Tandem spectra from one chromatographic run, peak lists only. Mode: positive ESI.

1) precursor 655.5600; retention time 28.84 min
(655.5535 100)
(369.3062 67)
(371.2485 63)
(341.2673 54)
(638.3233 28)
(637.6270 22)
(203.0924 20)
(267.1810 17)
(297.1940 16)
(599.3561 16)
(315.1980 15)
(215.1107 12)
(201.1154 11)
(581.5065 10)
(145.0335 10)
(171.0385 9)
(185.0487 9)
(159.0285 9)
(353.2586 8)
(173.0536 8)
(269.2410 8)
(213.1425 8)
(187.0765 8)
(342.2771 7)
(161.0585 7)
(189.0714 6)
(563.5255 6)
(255.2081 6)

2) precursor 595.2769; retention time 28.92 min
(578.1999 100)
(321.9936 42)
(239.2173 18)
(539.3237 4)
(578.8218 2)
(576.6953 2)

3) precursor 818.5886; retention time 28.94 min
(800.5821 100)
(784.6161 42)
(633.5806 29)
(184.0067 16)
(801.3617 5)
(676.4648 4)
(632.5647 4)
(631.6038 3)
(782.5715 3)

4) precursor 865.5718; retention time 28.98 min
(680.5627 100)
(847.5198 50)
(605.5999 22)
(654.6089 13)
(848.5956 11)
(829.6876 9)
(679.5647 9)
(505.2907 8)
(491.5343 7)
(830.7535 6)
(652.6055 5)
(805.6024 4)
(821.5948 4)
(606.6794 3)
(806.6580 3)
(184.0652 3)
(819.6227 3)
(661.3480 3)
(522.3009 3)
(767.5897 3)
(527.5577 3)
(583.4487 3)
(609.0524 2)
(473.5541 2)
(831.6391 2)
(791.1199 2)
(803.6773 2)
(787.5410 2)

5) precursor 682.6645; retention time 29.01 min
(664.4784 100)
(665.5511 97)
(458.4018 71)
(502.5636 56)
(364.3042 45)
(264.2950 44)
(626.3889 41)
(548.4214 34)
(666.4963 27)
(627.4567 23)
(184.0747 22)
(520.5380 19)
(595.0642 17)
(441.3859 14)
(674.4059 13)
(345.2398 13)
(541.4489 12)
(350.3864 12)
(319.2593 11)
(647.5204 11)
(646.6517 10)
(549.4456 9)
(629.1179 9)
(584.4820 9)
(535.1543 8)
(341.3082 8)
(396.3711 8)
(342.2975 8)

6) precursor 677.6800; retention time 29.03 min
(339.2985 100)
(338.3014 53)
(340.2946 51)
(184.0018 23)
(621.4014 8)
(660.4200 7)
(659.4662 4)
(321.2979 4)
(185.0052 4)
(603.3640 3)
(322.2837 3)
(323.2851 2)

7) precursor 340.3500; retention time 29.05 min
(322.3112 100)
(304.2997 54)
(323.2831 18)
(305.2735 9)
(255.2401 4)
(269.2503 3)
(241.2183 3)
(283.2587 3)
(321.3405 3)
(227.1901 3)
(213.1731 2)
(97.1051 2)
(199.1948 2)

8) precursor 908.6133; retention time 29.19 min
(648.6446 100)
(890.5653 63)
(282.9982 26)
(891.6603 20)
(647.5467 15)
(626.5945 14)
(255.2605 13)
(723.4749 12)
(227.1752 11)
(649.6790 10)
(865.4485 10)
(863.8735 9)
(284.0399 9)
(666.4945 9)
(879.7759 7)
(287.0522 7)
(849.7684 7)
(784.6443 6)
(821.5096 6)
(873.5675 5)
(653.5958 5)
(628.5158 5)
(862.8162 5)
(570.4118 4)
(650.6071 4)
(588.4190 4)
(635.8925 4)
(552.1394 4)

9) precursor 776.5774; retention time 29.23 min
(758.5811 100)
(184.0083 42)
(591.5311 42)
(577.5154 7)
(592.2433 2)

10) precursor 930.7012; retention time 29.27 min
(912.6547 100)
(913.7371 20)
(670.4960 16)
(638.4910 15)
(874.3817 15)
(895.7138 13)
(286.9887 13)
(332.9263 12)
(894.7524 12)
(659.4346 11)
(299.0313 9)
(754.6325 8)
(871.5000 8)
(886.5939 7)
(786.2402 7)
(902.5900 7)
(572.4906 7)
(763.9495 6)
(656.3519 6)
(538.4227 6)
(922.1882 6)
(674.5242 6)
(856.7114 6)
(854.3893 6)
(259.1354 5)
(712.4281 5)
(662.3661 5)
(597.6310 5)

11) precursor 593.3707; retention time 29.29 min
(537.3209 100)
(575.4576 48)
(547.4461 36)
(585.0081 31)
(519.3524 13)
(536.3624 12)
(576.5427 9)
(557.3594 9)
(459.3188 9)
(481.2035 6)
(362.3136 6)
(253.2309 6)
(184.0258 6)
(533.3578 5)
(265.1973 5)
(574.5218 5)
(267.2154 5)
(298.2630 5)
(266.3131 4)
(387.1037 4)
(314.3436 4)
(445.3272 4)
(235.1659 3)
(546.5026 3)
(538.1539 3)
(311.2872 3)
(523.2739 3)
(341.3260 3)

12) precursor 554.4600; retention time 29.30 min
(554.4543 100)
(536.4803 38)
(535.4742 9)
(299.2742 7)
(498.4063 6)
(298.2727 4)
(300.2929 4)
(413.2578 2)
(344.2219 1)
(537.5202 1)
(282.1268 1)
(343.2358 1)
(534.4810 1)
(270.2241 1)
(332.2695 1)
(295.1543 1)

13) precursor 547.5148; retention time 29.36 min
(210.1360 100)
(530.5029 83)
(227.1373 32)
(529.5087 4)
(512.4811 4)
(505.3014 3)
(209.1457 2)

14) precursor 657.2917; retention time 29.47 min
(622.2703 100)
(640.1979 76)
(373.2875 3)
(640.9524 3)
(372.2953 3)
(370.3027 3)
(369.3279 2)
(341.2864 2)
(638.7321 2)

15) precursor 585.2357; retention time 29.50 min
(568.1505 100)
(211.1255 21)
(339.9608 13)
(529.3553 8)
(566.5188 4)

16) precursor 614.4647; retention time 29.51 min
(597.3690 100)
(596.3067 91)
(327.2470 54)
(328.3042 40)
(558.4340 34)
(481.3789 25)
(579.4061 21)
(513.4081 17)
(605.8978 16)
(269.2573 15)
(270.1284 14)
(358.2399 10)
(275.1451 10)
(540.4335 9)
(287.2561 8)
(357.1763 7)
(584.5236 7)
(578.4990 6)
(502.3206 6)
(557.4299 6)
(291.3222 6)
(341.3010 5)
(203.1619 5)
(598.1691 5)
(415.2197 5)
(527.3006 4)
(265.1916 4)
(298.3110 4)

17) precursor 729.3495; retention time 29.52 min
(339.9465 100)
(650.2687 13)
(293.2222 12)
(678.3027 11)
(636.2396 9)
(694.2512 8)
(279.1876 7)
(566.1577 6)
(524.1190 6)
(538.1208 6)
(552.1480 5)
(510.1799 5)
(275.2040 5)
(496.0515 5)
(711.5522 4)
(337.2474 4)
(580.1791 4)
(622.2518 3)
(594.2608 3)
(265.1837 3)
(319.2463 3)
(482.0302 3)
(277.1713 2)
(261.1882 2)
(227.1881 2)

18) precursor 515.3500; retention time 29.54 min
(458.3165 100)
(459.2533 74)
(457.3603 14)
(459.9834 3)

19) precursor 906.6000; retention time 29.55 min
(888.6314 100)
(646.5878 68)
(889.6175 45)
(870.6597 18)
(645.2794 13)
(876.8340 10)
(860.4778 10)
(871.6846 10)
(819.4008 9)
(674.5967 9)
(847.1028 8)
(605.7959 8)
(850.3864 8)
(535.3531 7)
(763.6840 7)
(283.0537 7)
(734.5325 7)
(668.5014 6)
(568.4607 6)
(844.5324 6)
(650.4361 6)
(862.7173 6)
(637.4659 6)
(765.6247 6)
(785.5124 6)
(784.5436 6)
(522.2275 6)
(852.6753 6)

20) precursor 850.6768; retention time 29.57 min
(513.3578 100)
(832.5864 39)
(651.5463 30)
(577.5495 8)
(184.0121 7)
(665.6303 7)
(457.3653 7)
(833.5945 6)
(551.5157 5)
(749.5548 3)
(763.6190 2)
(637.5725 2)
(579.4982 2)

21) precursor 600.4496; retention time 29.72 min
(313.2262 100)
(314.2126 69)
(582.3620 26)
(583.3997 17)
(513.3412 13)
(270.2457 9)
(544.3022 8)
(269.2591 6)
(325.2538 4)
(203.1624 4)
(564.5146 4)
(572.4432 4)
(271.2041 3)
(340.2325 3)
(204.0785 3)
(543.4891 3)
(263.3130 2)
(184.1046 2)
(592.0581 2)
(554.3439 2)
(272.2002 2)
(201.0224 2)
(441.7409 2)
(387.2849 2)
(540.3918 2)
(488.3944 2)

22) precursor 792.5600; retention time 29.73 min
(607.5448 100)
(606.6096 19)
(605.5916 13)
(608.1526 5)
(774.5613 4)

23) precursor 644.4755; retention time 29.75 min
(132.0593 100)
(626.3758 52)
(627.3973 47)
(359.2616 26)
(355.2778 25)
(341.2773 20)
(585.4384 13)
(356.2894 12)
(285.2769 11)
(360.3053 9)
(342.3234 7)
(609.5538 6)
(588.4893 6)
(267.2992 6)
(184.0784 6)
(608.4614 5)
(570.4514 5)
(635.5674 4)
(303.2506 4)
(587.6782 4)
(569.4830 4)
(552.6609 4)
(387.3908 4)
(173.1138 4)
(589.3814 4)
(339.2119 3)
(286.2690 3)
(191.1375 3)

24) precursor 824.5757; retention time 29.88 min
(806.5500 100)
(639.5699 56)
(183.9843 28)
(625.5316 15)
(611.5458 9)
(551.4922 8)
(544.3293 8)
(788.5117 7)
(644.3651 6)
(606.4059 6)
(807.5192 5)
(604.4514 3)
(824.5789 3)
(683.4994 3)
(482.3399 2)
(558.2703 2)
(765.5863 2)
(579.6316 2)

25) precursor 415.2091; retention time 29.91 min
(119.0415 100)
(270.2479 56)
(295.0732 28)
(171.0828 27)
(271.2577 14)
(277.0545 8)
(126.9713 7)
(397.2635 6)
(133.0073 5)
(172.0359 4)
(279.0794 3)
(91.0456 3)
(247.0632 3)

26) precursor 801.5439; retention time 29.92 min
(219.1173 100)
(784.5125 34)
(783.6238 23)
(184.0089 16)
(728.4447 9)
(616.4015 7)
(581.4053 7)
(621.4963 6)
(203.0783 6)
(782.6135 5)
(580.4092 4)
(620.4203 4)
(560.3212 3)
(765.6276 3)
(504.2001 2)
(672.3004 2)

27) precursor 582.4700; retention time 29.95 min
(372.2817 100)
(373.2737 77)
(298.2685 71)
(316.2850 59)
(564.4553 56)
(565.4516 11)
(299.2360 9)
(526.3109 9)
(456.3136 5)
(354.3568 4)
(527.2895 4)
(374.3051 4)
(342.2468 3)
(295.2138 3)
(311.2271 2)

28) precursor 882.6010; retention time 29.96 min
(864.5275 100)
(622.5099 79)
(283.0004 20)
(865.5272 19)
(623.5437 17)
(544.4005 15)
(184.0628 15)
(683.6420 14)
(600.5557 13)
(621.7192 11)
(697.5594 11)
(795.5621 10)
(627.3428 10)
(822.7411 7)
(847.4725 7)
(824.6583 6)
(846.5395 6)
(510.4741 6)
(836.6064 6)
(603.5718 5)
(796.5801 5)
(740.2245 5)
(284.1366 5)
(784.5771 5)
(640.5864 5)
(341.2806 5)
(852.8679 4)
(601.3485 4)

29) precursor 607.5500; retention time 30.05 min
(298.3100 100)
(266.2414 76)
(265.2472 71)
(551.3729 56)
(267.2352 45)
(590.5353 35)
(268.2446 32)
(589.4478 19)
(532.5735 18)
(322.2664 17)
(247.2263 16)
(248.2005 14)
(342.2864 14)
(533.5603 13)
(321.2928 12)
(323.2897 10)
(269.2411 9)
(550.7247 8)
(343.2940 8)
(337.1886 8)
(547.5793 8)
(341.3616 7)
(135.0578 7)
(250.2498 7)
(249.2228 6)
(151.1603 6)
(561.5444 6)
(149.0742 6)

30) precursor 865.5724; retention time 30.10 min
(680.5560 100)
(847.5793 53)
(848.5706 23)
(654.6426 9)
(605.5433 7)
(184.0177 7)
(679.6904 7)
(491.5759 6)
(830.6194 6)
(819.3744 5)
(505.2313 5)
(509.3094 5)
(652.5501 5)
(806.5568 4)
(805.6317 4)
(606.5828 4)
(681.4638 4)
(473.5157 3)
(592.6213 3)
(829.5754 3)
(778.3459 3)
(835.6595 2)
(821.6712 2)

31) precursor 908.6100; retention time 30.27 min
(648.4965 100)
(890.7772 35)
(282.9934 13)
(650.5494 11)
(647.5746 10)
(626.6442 8)
(649.6242 8)
(891.7879 7)
(879.7145 7)
(890.1606 6)
(872.7115 5)
(862.6415 5)
(873.6000 4)
(852.5245 4)
(625.6183 4)
(283.9445 3)
(900.3624 3)
(864.8444 3)
(723.1077 3)
(808.5656 3)
(607.5600 3)
(767.6557 2)
(627.4542 2)
(286.9850 2)
(731.6685 2)
(628.5985 2)
(665.8804 2)
(700.5363 2)

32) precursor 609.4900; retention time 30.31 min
(298.2680 100)
(609.4812 76)
(299.2682 43)
(591.5023 20)
(590.4916 18)
(553.3380 7)
(337.1465 5)
(338.1547 2)

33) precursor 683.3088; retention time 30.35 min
(666.3242 100)
(624.4459 52)
(665.4625 46)
(549.4834 32)
(627.3464 23)
(309.2639 11)
(548.3944 8)
(503.5881 8)
(609.4459 7)
(341.3696 5)
(364.3504 4)
(647.5359 4)
(365.2955 4)
(623.4053 4)
(184.0798 4)
(502.5747 4)
(264.2303 3)
(648.3806 3)
(500.4871 3)
(291.3187 3)
(594.7816 3)
(521.4527 3)
(399.3709 3)
(653.3797 2)
(381.3425 2)
(461.1366 2)
(343.3518 2)
(596.1627 2)

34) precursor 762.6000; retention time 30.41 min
(744.5936 100)
(577.5153 68)
(184.0208 37)
(185.0015 6)
(745.2759 5)
(605.5739 4)
(621.5425 3)
(578.2069 3)
(405.3272 2)
(563.5425 2)

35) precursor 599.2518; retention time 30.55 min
(582.1475 100)
(313.2513 34)
(225.1496 31)
(339.9476 17)
(543.3106 3)
(580.6268 2)
(269.1458 2)

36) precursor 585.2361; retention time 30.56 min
(568.0943 100)
(211.1398 20)
(339.9686 13)
(529.3246 10)
(566.5450 7)
(298.2542 4)
(568.7365 3)
(269.1508 2)
(297.1530 2)

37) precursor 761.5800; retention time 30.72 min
(183.9957 100)
(743.5592 24)
(607.5561 21)
(184.9680 17)
(506.3799 7)
(507.4022 6)
(576.4789 6)
(744.5313 3)
(606.5712 3)

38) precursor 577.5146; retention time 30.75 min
(265.2203 100)
(239.1881 52)
(321.2459 34)
(247.1967 25)
(503.4829 21)
(237.1735 12)
(559.4056 11)
(135.0423 11)
(521.3694 11)
(149.0586 9)
(151.0797 8)
(221.1578 6)
(137.0845 6)
(165.1125 6)
(123.0428 5)
(267.1882 5)
(341.2821 5)
(163.0788 5)
(313.2298 5)
(121.0301 5)
(219.2254 4)
(303.2304 3)
(560.2877 3)
(177.1119 3)
(293.2767 3)
(323.2521 3)
(295.2166 2)
(297.2648 2)

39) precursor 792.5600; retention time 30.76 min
(607.5303 100)
(606.5972 20)
(605.5611 13)
(774.5485 5)
(183.9702 4)
(608.1819 4)

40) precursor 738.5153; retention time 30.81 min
(184.0449 100)
(720.5071 82)
(375.2180 76)
(597.4551 71)
(364.2292 37)
(603.5917 22)
(721.5192 20)
(185.0325 16)
(265.2621 16)
(218.0585 14)
(378.1770 13)
(475.4001 13)
(303.1741 12)
(682.4872 12)
(263.2341 9)
(703.5215 9)
(579.3757 7)
(301.2226 7)
(729.5594 6)
(186.1153 6)
(211.0559 6)
(602.6448 6)
(321.3613 5)
(419.1871 5)
(640.5229 5)
(266.2749 5)
(476.3983 5)
(285.2838 5)

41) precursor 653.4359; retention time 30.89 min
(635.4035 100)
(533.3406 63)
(597.3464 38)
(515.3234 28)
(517.3563 26)
(341.2943 18)
(369.2668 10)
(367.3027 10)
(259.0501 9)
(199.0706 7)
(625.3683 7)
(251.1020 6)
(365.2303 6)
(383.2745 5)
(229.0261 5)
(342.2596 5)
(169.0275 5)
(277.0622 4)
(239.1451 4)
(636.4146 4)
(171.0244 4)
(279.0815 3)
(213.1486 3)
(267.2252 3)
(569.3306 3)
(541.2626 3)
(159.0641 3)
(596.3575 3)

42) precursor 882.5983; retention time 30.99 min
(864.5785 100)
(622.4839 89)
(623.5962 23)
(282.9778 22)
(621.5080 21)
(795.4417 15)
(865.6219 14)
(184.0835 13)
(823.7223 10)
(683.6953 8)
(751.8176 8)
(847.5820 8)
(846.5038 8)
(697.6592 8)
(822.6395 7)
(600.5182 7)
(627.5950 6)
(298.3434 6)
(854.6368 6)
(723.5135 5)
(779.4646 5)
(836.6078 5)
(724.5683 5)
(592.4026 5)
(784.5982 5)
(782.6695 5)
(744.5785 5)
(625.5732 4)

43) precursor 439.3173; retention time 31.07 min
(383.1979 100)
(326.9886 24)
(421.3355 24)
(233.1119 11)
(384.1932 10)
(382.2517 8)
(420.3312 5)
(422.4092 4)
(242.9981 4)
(299.1018 4)
(411.3510 4)
(395.3845 3)
(393.3946 3)
(403.2350 3)
(355.3005 3)
(187.0714 2)

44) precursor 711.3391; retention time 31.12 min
(694.2529 100)
(637.3811 15)
(655.3705 14)
(597.3873 11)
(694.9960 4)
(337.2748 3)
(184.0329 3)

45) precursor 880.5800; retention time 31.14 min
(862.6169 100)
(621.5064 100)
(681.5807 51)
(793.4700 29)
(695.7446 28)
(880.5707 24)
(184.0696 21)
(605.6052 18)
(282.9789 16)
(287.0547 16)
(556.5811 14)
(845.5233 12)
(722.3370 11)
(821.6234 11)
(863.5551 11)
(620.6071 10)
(822.5789 6)
(737.4980 6)
(607.6208 6)
(782.7067 6)
(742.5499 5)
(820.4552 5)
(738.5096 5)
(765.6331 5)
(766.5602 5)
(625.3061 5)
(739.5143 5)
(288.2288 5)

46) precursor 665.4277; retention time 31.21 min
(647.4297 100)
(609.3339 52)
(591.3503 11)
(443.2420 4)
(499.3178 4)
(553.3051 4)

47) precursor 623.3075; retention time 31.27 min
(606.2038 100)
(567.3380 87)
(267.1969 53)
(321.9787 26)
(511.2696 8)
(249.2570 3)
(357.0560 2)

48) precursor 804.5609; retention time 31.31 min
(605.5524 100)
(184.0190 14)
(619.5747 12)
(786.6110 10)
(606.4103 4)

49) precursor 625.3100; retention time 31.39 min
(608.1433 100)
(339.2449 52)
(267.1906 30)
(569.3127 26)
(341.2709 20)
(568.3424 14)
(269.2085 14)
(323.9913 13)
(268.2161 11)
(321.8819 6)
(322.9934 5)
(606.5878 3)
(608.8597 3)
(567.3037 2)
(533.4201 2)
(203.1407 2)
(313.2314 2)
(249.2806 2)

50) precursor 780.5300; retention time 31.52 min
(184.0207 100)
(184.9984 21)
(762.5640 20)
(639.5156 13)
(621.4204 12)
(622.4038 11)
(593.4064 9)
(650.4326 8)
(186.0282 8)
(537.3965 6)
(666.5016 6)
(734.6389 4)
(649.5409 4)
(420.3248 4)
(638.3788 4)
(509.4005 4)
(763.4822 2)
(721.5353 2)
(620.5419 2)

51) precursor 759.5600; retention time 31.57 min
(605.5451 100)
(506.4243 20)
(184.0001 9)
(742.5615 6)
(606.1542 4)
(741.7134 3)
(618.5278 3)

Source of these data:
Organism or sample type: Homo sapiens
Mass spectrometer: LTQ Orbitrap Velos
Preparation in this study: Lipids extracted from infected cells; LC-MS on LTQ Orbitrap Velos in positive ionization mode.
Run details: material: cells; treatment: icSARS-CoV infection; method: lipidomics, positive ionization, LTQ Orbitrap Velos; time: 60 h post-infection; dose: MOI 5; strain: 2B4
Data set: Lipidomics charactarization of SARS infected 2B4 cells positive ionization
